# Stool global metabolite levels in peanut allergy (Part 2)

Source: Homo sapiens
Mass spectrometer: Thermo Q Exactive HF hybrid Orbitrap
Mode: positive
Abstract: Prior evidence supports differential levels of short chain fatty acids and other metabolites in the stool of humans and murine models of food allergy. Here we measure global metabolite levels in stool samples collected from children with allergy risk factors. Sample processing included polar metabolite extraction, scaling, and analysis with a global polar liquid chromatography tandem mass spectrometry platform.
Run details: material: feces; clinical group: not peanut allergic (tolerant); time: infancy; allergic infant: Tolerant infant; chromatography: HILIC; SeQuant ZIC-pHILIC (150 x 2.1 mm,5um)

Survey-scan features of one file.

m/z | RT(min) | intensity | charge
145.1161 | 15.13 | 1.3e5 | -
145.1027 | 15.16 | 7.4e5 | -
145.1037 | 15.18 | 4.1e5 | -
171.1134 | 15.20 | 1.5e5 | -
103.1236 | 15.22 | 2.0e5 | -
76.0884 | 15.22 | 1.4e5 | -
234.0762 | 15.24 | 2.8e5 | -
171.1498 | 15.24 | 1.4e5 | -
131.1449 | 15.24 | 1.2e5 | -
145.1130 | 15.24 | 1.1e5 | -
309.1673 | 15.26 | 1.0e5 | -
145.1644 | 15.28 | 3.8e5 | 1
106.0693 | 15.28 | 1.4e5 | -
188.1390 | 15.28 | 1.2e5 | -
234.0781 | 15.30 | 3.3e5 | -
131.0900 | 15.30 | 2.9e5 | -
104.1266 | 15.30 | 1.7e5 | -
89.1080 | 15.33 | 4.1e5 | -
104.0883 | 15.33 | 2.4e5 | -
136.0972 | 15.33 | 2.0e5 | -
309.1638 | 15.33 | 1.5e5 | -
76.0644 | 15.33 | 1.3e5 | -
188.6175 | 15.35 | 5.5e5 | 2
104.1266 | 15.35 | 1.6e5 | -
261.1990 | 15.35 | 1.4e5 | -
106.0869 | 15.35 | 1.1e5 | -
168.9463 | 15.35 | 1.1e5 | -
194.1033 | 15.35 | 1.1e5 | -
144.9829 | 15.37 | 4.0e5 | -
163.1333 | 15.37 | 2.6e5 | -
376.2247 | 15.37 | 1.8e5 | -
74.0608 | 15.37 | 1.5e5 | -
161.1290 | 15.37 | 1.4e5 | -
327.0066 | 15.37 | 1.0e5 | -
104.0881 | 15.41 | 8.7e5 | -
153.1000 | 15.41 | 2.0e5 | -
103.1238 | 15.44 | 1.2e5 | -
194.1015 | 15.46 | 1.0e5 | -
180.1601 | 15.48 | 1.3e5 | -
114.0702 | 15.50 | 4.7e5 | -
354.2846 | 15.50 | 1.8e5 | -
331.1472 | 15.50 | 1.4e5 | -
123.0408 | 15.53 | 4.5e5 | -
106.1137 | 15.53 | 2.7e5 | -
114.1134 | 15.58 | 8.4e5 | -
131.0636 | 15.58 | 8.4e5 | -
104.0688 | 15.58 | 5.0e5 | -
133.1187 | 15.58 | 3.1e5 | -
115.0889 | 15.58 | 2.5e5 | -
168.9466 | 15.58 | 2.4e5 | -
131.0817 | 15.58 | 2.3e5 | -
131.1534 | 15.60 | 2.4e5 | -
77.9412 | 15.60 | 1.5e5 | -
104.1188 | 15.62 | 6.6e5 | -
236.1829 | 15.62 | 2.7e5 | -
72.0449 | 15.62 | 2.4e5 | -
100.0763 | 15.65 | 5.9e5 | -
81.0535 | 15.65 | 2.4e5 | -
86.3608 | 15.65 | 2.2e5 | -
184.4772 | 15.65 | 2.0e5 | -
70.6947 | 15.65 | 1.2e5 | -
96.2217 | 15.67 | 1.6e5 | -
103.8553 | 15.69 | 6.0e5 | -
104.3606 | 15.69 | 5.8e5 | -
164.0670 | 15.69 | 3.5e5 | -
163.1333 | 15.69 | 2.6e5 | -
96.2244 | 15.69 | 2.3e5 | -
121.7835 | 15.69 | 2.1e5 | -
131.3662 | 15.69 | 1.6e5 | -
77.9412 | 15.69 | 1.0e5 | -
131.5878 | 15.71 | 2.4e5 | -
130.6510 | 15.71 | 2.3e5 | -
77.9390 | 15.71 | 1.3e5 | -
130.7897 | 15.74 | 5.5e5 | -
131.4478 | 15.74 | 5.3e5 | -
104.1469 | 15.74 | 3.2e5 | -
104.3406 | 15.74 | 3.1e5 | -
103.8751 | 15.74 | 2.9e5 | -
104.0662 | 15.74 | 2.5e5 | -
77.8007 | 15.74 | 1.1e5 | -
114.0477 | 15.74 | 1.0e5 | -
130.7631 | 15.76 | 8.4e5 | 3
114.0700 | 15.76 | 7.9e5 | -
117.1027 | 15.76 | 6.0e5 | -
104.0702 | 15.76 | 5.8e5 | -
175.1079 | 15.76 | 4.8e5 | -
77.7440 | 15.76 | 1.1e5 | -
104.1184 | 15.78 | 9.0e5 | -
103.8563 | 15.78 | 4.7e5 | -
72.0448 | 15.78 | 3.5e5 | -
107.8766 | 15.78 | 2.4e5 | -
70.6932 | 15.78 | 2.0e5 | -
130.8708 | 15.78 | 2.0e5 | -
116.0968 | 15.80 | 1.2e5 | -
106.1138 | 15.82 | 5.1e5 | -
107.8747 | 15.82 | 2.0e5 | -
121.7804 | 15.82 | 1.1e5 | -
175.1084 | 15.84 | 2.8e5 | -
107.8786 | 15.84 | 2.3e5 | -
86.3630 | 15.84 | 2.1e5 | -
